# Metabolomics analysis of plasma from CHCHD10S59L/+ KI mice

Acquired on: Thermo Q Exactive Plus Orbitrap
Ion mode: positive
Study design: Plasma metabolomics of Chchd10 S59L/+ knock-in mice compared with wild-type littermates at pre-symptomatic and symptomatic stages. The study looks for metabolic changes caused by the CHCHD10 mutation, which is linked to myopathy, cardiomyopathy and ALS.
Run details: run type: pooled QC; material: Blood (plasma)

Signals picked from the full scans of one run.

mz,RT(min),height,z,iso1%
160.134,11.50,2.2e6,-,-
305.135,11.50,1.9e6,-,-
114.067,11.50,1.5e6,-,-
158.118,11.50,1.4e6,-,-
319.151,11.50,9.3e5,-,-
70.066,11.50,8.5e5,-,-
90.056,11.50,5.6e5,-,-
523.856,11.50,2.9e6,1,35
500.840,11.50,2.6e6,1,40
482.829,11.50,1.8e6,1,38
152.071,11.50,1.3e6,-,-
541.867,11.50,1.2e6,1,46
550.315,11.50,8.9e5,1,32
518.851,11.50,7.2e5,-,-
178.087,11.51,1.2e6,-,-
271.591,11.51,5.6e5,2,28
466.221,11.51,3.4e6,1,22
448.211,11.51,1.5e6,1,23
450.261,11.51,1.5e6,-,-
74.097,11.52,7.0e5,-,-
464.242,11.52,5.7e5,1,33
273.120,11.53,5.1e5,-,-
566.311,11.54,9.4e5,-,-
160.134,11.54,7.2e5,-,-
262.129,11.55,6.0e5,-,-
144.102,11.55,3.3e6,-,-
204.124,11.55,2.4e6,-,-
305.135,11.55,8.7e5,-,-
622.301,11.56,5.1e5,-,-
175.108,11.56,8.9e5,-,-
198.053,11.56,5.7e5,-,-
332.157,11.57,5.4e5,-,-
452.206,11.57,7.1e5,1,23
440.206,11.58,6.3e5,1,22
454.221,11.60,7.0e5,1,24
338.157,11.60,6.4e5,1,17
462.227,11.61,8.7e5,1,25
124.087,11.63,5.3e5,-,-
426.226,11.64,9.9e5,1,21
205.119,11.66,6.4e5,1,9
204.124,11.67,2.6e6,-,-
144.102,11.67,1.9e6,-,-
114.067,11.67,1.9e6,-,-
160.133,11.67,1.3e6,-,-
138.055,11.67,1.1e6,-,-
319.151,11.67,6.9e5,-,-
305.135,11.67,6.3e5,-,-
608.321,11.68,1.2e6,1,36
100.076,11.70,5.9e5,-,-
141.066,11.75,3.7e6,1,7
198.088,11.75,8.9e5,-,-
424.211,11.76,9.0e5,1,21
434.195,11.80,1.7e6,1,22
220.082,11.81,5.3e5,-,-
413.214,11.82,1.7e6,-,-
468.237,11.85,7.5e5,-,-
440.242,11.85,1.2e6,1,22
269.125,11.85,7.4e5,1,15
478.221,11.88,1.0e6,1,23
440.206,11.89,1.0e6,1,20
282.280,11.94,1.1e6,-,-
383.205,11.95,1.1e6,-,-
204.124,11.96,3.0e6,-,-
144.102,11.96,1.9e6,-,-
114.067,11.96,1.6e6,-,-
305.135,11.96,1.4e6,-,-
160.134,11.96,1.4e6,-,-
319.151,11.96,1.3e6,-,-
138.055,11.96,9.3e5,-,-
236.150,11.96,6.6e5,-,-
158.118,11.96,6.2e5,-,-
342.141,11.96,6.1e5,-,-
570.342,11.97,2.3e6,-,-
407.186,11.97,5.0e5,-,-
294.146,11.98,5.1e5,1,18
571.345,11.99,7.3e5,1,25
104.108,11.99,1.7e6,-,-
204.124,11.99,1.1e6,-,-
305.135,11.99,8.8e5,-,-
114.067,11.99,8.5e5,-,-
454.221,12.00,1.1e6,-,-
241.155,12.01,1.7e6,1,16
104.108,12.02,9.8e5,-,-
184.074,12.02,6.0e5,-,-
438.227,12.03,8.0e5,1,30
159.969,12.04,2.3e6,-,-
170.118,12.04,1.6e6,1,13
104.108,12.04,9.7e5,-,-
523.856,12.04,9.6e5,-,-
500.840,12.04,7.6e5,1,44
172.957,12.04,7.4e5,-,-
180.990,12.04,7.3e5,-,-
482.830,12.04,5.8e5,-,-
61.041,12.04,6.3e5,-,-
295.177,12.05,9.2e5,1,15
422.195,12.07,5.1e5,1,20
275.161,12.08,6.6e5,-,-
147.077,12.08,1.5e6,-,-
130.050,12.10,7.1e5,-,-
475.789,12.11,3.1e6,2,57
83.061,12.11,1.2e6,-,-
420.179,12.11,1.0e6,1,19
474.782,12.11,7.6e5,-,-
262.104,12.12,6.7e5,1,13
523.856,12.12,8.7e5,1,46
500.840,12.13,8.0e5,1,44
315.153,12.14,8.9e5,1,12
229.130,12.14,2.1e6,1,10
114.067,12.14,1.0e6,-,-
305.135,12.14,6.0e5,-,-
129.959,12.14,5.4e5,-,-
271.130,12.16,7.2e5,1,14
155.082,12.16,1.9e6,1,8
304.151,12.18,8.7e5,1,13
414.190,12.18,7.5e5,1,19
470.291,12.20,7.3e5,2,36
305.146,12.20,6.1e5,1,14
469.789,12.21,1.3e6,-,-
484.232,12.24,1.7e6,1,23
464.285,12.25,1.3e6,-,-
224.012,12.26,8.6e5,-,-
83.061,12.29,1.2e6,-,-
506.216,12.29,7.6e5,-,-
441.758,12.30,9.4e5,1,16
114.067,12.31,8.8e5,-,-
523.856,12.33,2.0e6,1,43
500.840,12.33,1.9e6,1,45
482.829,12.33,1.3e6,1,38
228.135,12.33,9.2e5,-,-
541.867,12.33,9.1e5,1,42
518.851,12.33,5.5e5,1,43
74.097,12.33,6.2e5,-,-
410.195,12.33,9.1e5,1,22
450.190,12.34,1.1e6,1,23
461.774,12.34,5.9e5,-,-
314.147,12.34,1.0e6,-,-
422.195,12.37,5.3e5,1,22
565.326,12.39,6.4e5,1,26
454.221,12.41,7.3e5,-,-
412.174,12.41,8.8e5,-,-
248.113,12.44,3.4e6,1,12
177.087,12.44,1.1e6,-,-
114.067,12.44,9.8e5,-,-
424.211,12.44,5.6e5,-,-
455.774,12.45,2.4e6,2,53
452.206,12.45,1.5e6,-,-
204.124,12.45,8.9e5,-,-
305.135,12.45,8.6e5,-,-
159.077,12.45,4.9e5,-,-
288.156,12.45,1.2e6,1,16
468.201,12.45,5.6e5,1,21
114.067,12.47,9.9e5,-,-
486.962,12.48,6.2e5,-,-
482.779,12.48,5.1e5,-,-
184.170,12.49,6.5e5,-,-
196.061,12.52,1.2e6,-,-
398.159,12.52,5.3e5,1,29
83.061,12.54,1.0e6,-,-
315.153,12.54,8.1e5,-,-
274.140,12.54,5.6e5,1,16
442.260,12.55,6.6e5,2,35
441.758,12.58,1.2e6,-,-
428.244,12.58,1.3e6,2,31
448.766,12.60,3.1e6,2,59
427.742,12.60,2.7e6,-,-
192.123,12.60,6.3e5,-,-
394.164,12.60,5.1e5,1,21
436.174,12.60,1.2e6,1,22
489.769,12.62,7.5e5,-,-
305.135,12.63,1.2e6,1,11
438.190,12.64,4.9e5,1,22
83.061,12.64,1.1e6,-,-
314.147,12.65,1.3e6,-,-
480.201,12.65,1.2e6,1,27
265.112,12.68,1.5e6,1,16
122.072,12.69,9.0e5,-,-
162.113,12.70,3.0e6,1,8
305.135,12.70,2.5e6,1,12
104.108,12.70,2.1e6,-,-
132.077,12.70,2.0e6,-,-
204.124,12.70,1.3e6,-,-
367.992,12.70,1.3e6,1,12
144.102,12.70,7.4e5,-,-
319.151,12.70,7.3e5,1,11
160.134,12.70,7.2e5,-,-
244.166,12.71,1.2e6,1,13
266.160,12.71,1.7e6,-,-
424.174,12.72,1.3e6,1,23
408.179,12.72,5.1e5,1,16
212.044,12.73,7.0e5,-,-
230.150,12.74,3.3e6,1,11
447.758,12.74,6.2e5,-,-
469.771,12.74,5.0e5,-,-
400.174,12.75,1.5e6,1,16
395.167,12.75,5.3e5,-,-
396.180,12.75,4.9e5,1,20
394.164,12.77,3.6e6,-,-
494.216,12.78,6.0e5,1,26
410.195,12.79,6.1e5,-,-
482.216,12.81,2.8e6,1,22
